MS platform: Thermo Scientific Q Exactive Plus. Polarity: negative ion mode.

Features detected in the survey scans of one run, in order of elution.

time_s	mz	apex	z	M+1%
718	392.258	9.1e4	-	-
719	116.929	9.1e5	-	-
719	327.218	3.2e5	1	14
719	629.392	2.9e5	1	38
719	160.842	2.8e5	-	-
719	162.839	2.6e5	-	-
719	553.339	1.4e5	1	35
719	164.836	9.1e4	-	-
720	407.281	6.0e5	1	28
720	475.268	3.9e5	1	30
720	492.297	2.2e5	-	-
720	451.217	2.2e5	1	27
720	515.193	2.1e5	1	29
720	484.303	2.0e5	1	31
720	315.182	1.6e5	-	-
720	553.212	1.6e5	-	-
720	470.276	1.4e5	-	-
720	413.165	1.3e5	-	-
721	461.292	8.5e5	1	29
721	495.334	8.2e5	1	30
721	511.275	4.5e5	1	27
721	447.135	1.8e5	1	22
721	667.356	1.4e5	-	-
721	611.381	1.3e5	-	-
721	619.279	1.1e5	-	-
722	511.329	8.6e5	1	34
722	405.265	6.5e5	1	26
722	393.265	1.9e5	1	20
722	531.225	1.6e5	1	30
722	441.286	1.5e5	-	-
722	425.201	1.2e5	1	21
722	567.319	1.1e5	-	-
722	506.313	1.5e5	-	-
722	378.287	1.4e5	-	-
723	239.060	3.7e5	-	-
723	334.261	3.2e5	-	-
723	300.255	1.3e5	-	-
723	479.303	1.3e5	1	34
723	520.329	9.7e5	1	32
723	449.328	1.6e5	1	32
723	550.340	8.8e4	1	42
724	294.620	4.2e5	2	31
724	243.161	3.9e5	1	14
724	465.323	3.3e5	1	29
724	253.109	1.3e5	-	-
724	499.311	3.2e5	-	-
724	328.163	2.5e5	2	40
724	621.326	1.1e5	-	-
725	522.344	5.7e5	1	31
725	500.325	2.0e5	1	35
725	551.322	1.9e5	1	28
725	599.344	1.6e5	-	-
725	258.916	1.4e5	-	-
725	343.104	1.4e5	-	-
725	473.305	9.3e4	-	-
725	326.904	9.0e4	-	-
725	543.299	8.7e4	-	-
726	370.260	1.3e5	-	-
726	627.376	1.0e5	-	-
726	313.239	9.6e4	-	-
726	402.287	2.7e5	1	20
726	259.192	2.7e5	-	-
726	509.259	2.5e5	1	29
726	383.072	1.9e5	-	-
726	419.277	1.8e5	-	-
726	581.241	1.8e5	1	32
726	155.874	1.4e5	-	-
727	405.265	9.5e5	1	27
727	445.281	2.4e5	1	23
727	435.276	1.3e5	1	30
727	549.344	1.2e5	-	-
727	473.253	1.1e5	-	-
728	497.349	8.4e5	1	31
728	414.178	2.7e5	1	25
728	185.950	1.9e5	-	-
728	449.162	1.6e5	-	-
728	253.145	1.6e5	-	-
728	309.208	9.6e4	-	-
728	192.929	9.1e4	-	-
729	538.321	5.3e5	1	32
729	492.334	5.2e5	1	32
729	223.134	2.7e5	-	-
729	451.217	2.4e5	1	28
729	449.291	1.9e5	-	-
729	463.307	1.8e5	1	36
729	285.208	1.3e5	-	-
729	571.295	9.4e4	1	34
729	495.297	9.3e4	-	-
730	504.333	1.1e5	1	29
730	393.229	8.7e4	-	-
731	537.216	2.8e5	1	32
731	422.313	2.7e5	1	27
731	459.273	2.7e5	-	-
731	295.116	2.5e5	1	20
731	312.107	2.1e5	-	-
731	306.175	1.2e5	-	-
731	164.836	9.3e4	-	-
731	391.286	8.7e5	1	25
731	399.323	3.6e5	-	-
731	550.339	1.0e5	-	-
731	655.407	9.9e4	-	-
731	414.099	9.7e4	-	-
731	141.868	9.6e4	-	-
731	651.194	9.2e4	-	-
732	512.269	8.0e5	1	29
732	497.295	6.8e5	1	28
732	511.328	5.9e5	-	-
732	301.628	5.8e5	-	-
732	528.318	1.5e5	-	-
733	311.187	9.0e5	-	-
733	442.072	8.4e5	-	-
733	335.187	6.8e5	1	20
733	859.679	6.7e5	1	49
733	532.306	6.7e5	2	71
733	799.596	6.7e5	1	50
733	464.093	4.5e5	-	-
733	335.150	4.0e5	-	-
733	467.301	3.3e5	-	-
733	736.450	3.2e5	-	-
733	313.072	2.7e5	-	-
733	553.321	2.2e5	1	41
733	468.261	2.0e5	-	-
733	445.281	1.7e5	-	-
733	469.318	1.1e5	-	-
733	465.287	1.1e5	-	-
733	555.300	9.4e4	-	-
733	353.083	8.7e5	-	-
733	203.894	4.9e5	-	-
733	113.323	4.6e5	-	-
733	593.131	4.5e5	-	-
733	873.661	3.3e5	-	-
733	416.079	3.1e5	-	-
733	101.821	2.8e5	-	-
733	526.219	2.8e5	-	-
733	635.418	2.7e5	-	-
733	548.209	2.1e5	-	-
733	453.596	2.0e5	-	-
733	529.212	1.8e5	-	-
733	407.551	1.8e5	-	-
733	452.257	1.7e5	-	-
733	408.154	1.6e5	-	-
733	407.009	1.5e5	-	-
733	869.536	1.4e5	-	-
733	441.195	1.3e5	-	-
733	113.574	1.2e5	-	-
733	300.620	1.1e5	-	-
734	857.666	8.5e5	1	43
734	97.440	5.8e5	-	-
734	851.595	5.1e5	1	48
734	327.051	4.7e5	-	-
734	479.301	4.7e5	-	-
734	97.439	4.4e5	-	-
734	611.380	3.7e5	-	-
734	525.217	3.4e5	-	-
734	93.063	2.8e5	-	-
734	452.975	2.7e5	-	-
734	452.967	2.2e5	-	-
734	497.312	1.9e5	-	-
734	483.297	1.8e5	-	-
734	505.258	1.6e5	-	-
734	539.360	1.6e5	-	-
734	93.175	1.5e5	-	-
734	905.635	1.3e5	-	-
734	295.121	1.3e5	-	-
734	495.297	1.1e5	-	-
734	483.274	1.0e5	-	-
734	507.297	1.0e5	-	-
734	325.202	1.0e5	-	-
735	507.206	4.7e5	1	46
735	449.328	2.7e5	-	-
735	84.008	2.3e5	-	-
735	302.129	2.3e5	-	-
735	915.546	2.1e5	1	82
736	499.201	4.2e5	-	-
736	856.644	2.3e5	-	-
736	492.259	4.6e5	1	30
736	553.211	4.4e5	1	39
736	416.198	3.9e5	-	-
736	874.665	2.0e5	-	-
736	443.099	1.2e5	-	-
737	146.966	1.0e6	-	-
737	637.157	7.9e5	-	-
737	285.207	6.5e5	-	-
737	499.310	5.7e5	1	32
737	360.276	4.2e5	1	24
737	514.279	2.4e5	-	-
737	466.308	1.6e5	-	-
737	545.324	1.4e5	-	-
738	371.077	1.0e6	1	17
738	448.225	3.8e5	1	25
738	494.230	3.2e5	-	-
738	351.182	1.2e5	-	-
738	136.863	1.1e5	-	-
738	431.171	1.0e5	-	-
739	315.254	6.1e5	-	-
739	88.844	5.7e5	-	-
739	557.316	5.0e5	1	40
739	88.956	2.9e5	-	-
739	187.942	2.6e5	-	-
739	521.349	2.2e5	1	21
739	269.176	2.0e5	-	-
739	515.269	1.9e5	-	-
739	451.307	1.2e5	-	-
739	491.302	1.2e5	-	-
739	571.295	8.7e4	-	-
739	859.681	1.0e6	1	51
739	385.308	9.3e5	-	-
739	821.579	7.5e5	1	64
739	537.217	7.3e5	1	29
739	514.339	7.2e5	1	27
739	465.305	6.9e5	-	-
739	427.262	6.3e5	1	31
739	84.009	5.3e5	-	-
739	87.065	4.7e5	-	-
739	417.265	4.7e5	-	-
739	487.320	3.0e5	-	-
739	509.312	2.8e5	-	-
739	109.324	2.7e5	-	-
739	589.304	2.7e5	-	-
739	353.084	2.4e5	-	-
739	496.337	2.4e5	-	-
739	529.286	2.2e5	-	-
739	883.554	2.2e5	1	69
739	578.219	2.1e5	-	-
739	181.160	2.0e5	-	-
739	846.579	1.9e5	-	-
739	845.575	1.9e5	-	-
739	609.365	1.8e5	1	24
739	243.160	1.8e5	-	-
739	423.276	1.8e5	1	43
739	488.324	1.7e5	-	-
739	436.997	1.5e5	-	-
739	311.169	1.3e5	-	-
739	232.932	1.3e5	-	-
739	553.360	1.2e5	-	-
739	169.026	1.1e5	-	-
739	841.669	9.8e4	-	-
739	584.327	9.2e4	-	-
739	524.308	8.8e4	-	-
740	727.188	4.0e5	-	-
740	537.344	1.4e5	1	49
740	605.203	8.7e4	-	-
741	89.024	7.8e5	-	-
741	327.218	7.1e5	1	18
741	523.328	5.4e5	1	29
741	571.086	4.5e5	-	-
741	313.239	3.1e5	-	-
741	399.324	2.2e5	-	-
741	121.030	1.6e5	-	-
741	512.323	1.1e5	-	-
741	329.234	1.1e5	-	-
741	451.217	8.6e4	-	-
742	189.858	2.6e5	-	-
742	385.239	2.2e5	-	-
742	101.981	2.1e5	-	-
742	214.880	1.4e5	-	-
743	467.248	5.5e5	1	26
743	504.334	4.2e5	-	-
743	477.323	2.1e5	1	35
743	439.271	1.6e5	-	-
743	481.318	1.2e5	-	-
743	455.247	9.6e4	-	-
743	379.076	5.9e5	1	16
743	1185.481	3.9e5	1	80
743	661.118	3.5e5	1	32
743	637.157	3.1e5	1	42
743	378.193	2.5e5	-	-
743	827.453	2.0e5	-	-
743	983.650	2.0e5	1	63
743	464.093	1.9e5	-	-
743	442.072	1.8e5	-	-
743	693.055	1.8e5	-	-
743	999.646	1.6e5	1	72
743	395.247	1.6e5	-	-
743	656.126	1.3e5	-	-
743	678.108	1.1e5	-	-
743	356.172	1.1e5	-	-
743	510.316	9.0e4	-	-
744	613.301	1.1e6	1	33
744	654.315	1.1e6	1	34
744	676.335	7.9e5	1	41
744	1183.669	5.9e5	1	71
744	447.084	3.9e5	-	-
744	691.244	3.2e5	1	44
744	627.296	2.8e5	1	36
744	540.337	1.9e5	-	-
744	486.095	1.5e5	-	-
744	676.297	1.4e5	1	31
744	1043.711	1.3e5	1	78
745	533.349	1.1e6	1	33
745	487.343	6.6e5	1	33
745	538.321	2.9e5	1	34
745	554.349	2.3e5	1	53
745	257.176	2.1e5	-	-
745	1079.420	1.6e5	-	-
745	637.325	1.6e5	1	44
745	1123.447	1.3e5	-	-
745	297.135	9.3e4	-	-
745	698.317	8.9e4	-	-
745	681.288	8.8e4	1	43
746	727.189	4.8e5	1	38
746	506.085	4.6e5	-	-
746	520.365	4.5e5	1	29
746	771.237	3.6e5	1	40
746	815.265	3.4e5	1	37
746	859.317	2.8e5	1	45
746	947.357	2.4e5	1	57
746	528.106	2.4e5	-	-
746	903.346	2.3e5	1	43
746	991.385	2.1e5	1	48
746	700.153	1.9e5	-	-
746	1035.412	1.7e5	-	-
746	722.173	1.6e5	-	-
746	411.216	1.5e5	-	-
746	349.216	1.3e5	-	-
746	651.136	1.0e5	-	-
746	495.280	8.8e4	-	-
747	402.287	3.2e5	-	-
748	513.290	5.3e5	1	28
748	191.108	2.0e5	-	-
748	213.186	1.6e5	-	-
748	233.104	1.5e5	-	-
748	305.176	1.2e5	-	-
748	351.182	9.1e4	-	-
748	417.096	1.0e6	1	14
748	516.309	9.4e5	-	-
748	536.360	5.2e5	1	34
748	355.297	5.0e5	1	23
748	319.156	1.7e5	-	-
748	565.337	1.4e5	1	31
749	311.223	1.0e6	1	18
749	215.166	7.3e5	1	13
749	441.286	1.1e5	1	31
749	526.285	9.1e4	-	-
750	554.349	1.1e6	1	34
750	520.328	1.9e5	1	29
750	454.266	1.2e5	1	28
750	586.343	9.1e4	-	-
750	395.245	2.3e5	1	23
750	433.260	1.9e5	-	-
750	239.166	1.1e5	-	-
751	362.292	8.8e5	1	22
751	399.323	6.6e5	1	23
751	551.306	4.3e5	1	30
751	327.088	3.3e5	-	-
751	381.227	1.8e5	-	-
751	447.312	1.8e5	1	32
751	462.323	1.1e5	-	-
751	403.271	5.0e5	1	19
751	457.258	3.8e5	1	29
751	493.318	2.1e5	1	37
751	535.201	1.6e5	-	-
751	474.287	1.5e5	1	34
751	482.288	1.4e5	1	29
751	465.232	1.3e5	1	30
751	504.309	1.0e5	1	31
752	540.337	6.6e5	1	33
752	321.171	1.7e5	1	20
752	185.018	1.2e5	-	-
753	695.387	4.5e5	1	40
753	421.091	1.8e5	-	-
753	315.254	1.4e5	-	-
753	479.248	6.9e5	1	28
753	811.422	1.9e5	1	43
753	583.257	1.2e5	1	41
753	504.334	9.4e4	1	35
754	447.084	2.4e5	1	14
754	533.311	1.2e5	1	27
755	443.089	8.0e5	1	16
755	507.102	6.1e5	1	18
755	425.119	4.5e5	-	-
755	415.318	4.1e5	1	24
755	391.286	4.0e5	1	25
755	511.096	3.2e5	1	14
755	459.274	2.6e5	-	-
755	528.106	1.5e5	-	-
755	721.366	1.4e5	1	37
755	570.097	1.3e5	-	-
755	550.108	9.7e4	-	-
756	429.265	2.7e5	-	-
756	513.290	2.4e5	1	30
756	467.301	1.6e5	1	37
756	779.570	9.4e5	1	53
756	385.093	8.0e5	1	23
756	457.258	6.3e5	1	26
756	535.201	4.6e5	1	34
756	479.338	3.9e5	1	29
756	321.171	3.1e5	-	-
756	449.291	3.1e5	1	25
756	521.258	1.5e5	1	26
756	343.213	1.3e5	-	-
756	474.286	1.2e5	-	-
756	463.307	1.2e5	1	32
756	525.245	1.0e5	-	-
756	574.337	9.3e4	-	-
756	603.188	9.1e4	-	-
756	485.328	8.9e4	-	-
756	557.316	8.7e4	-	-
757	420.251	6.2e5	1	23
757	287.223	2.6e5	1	16
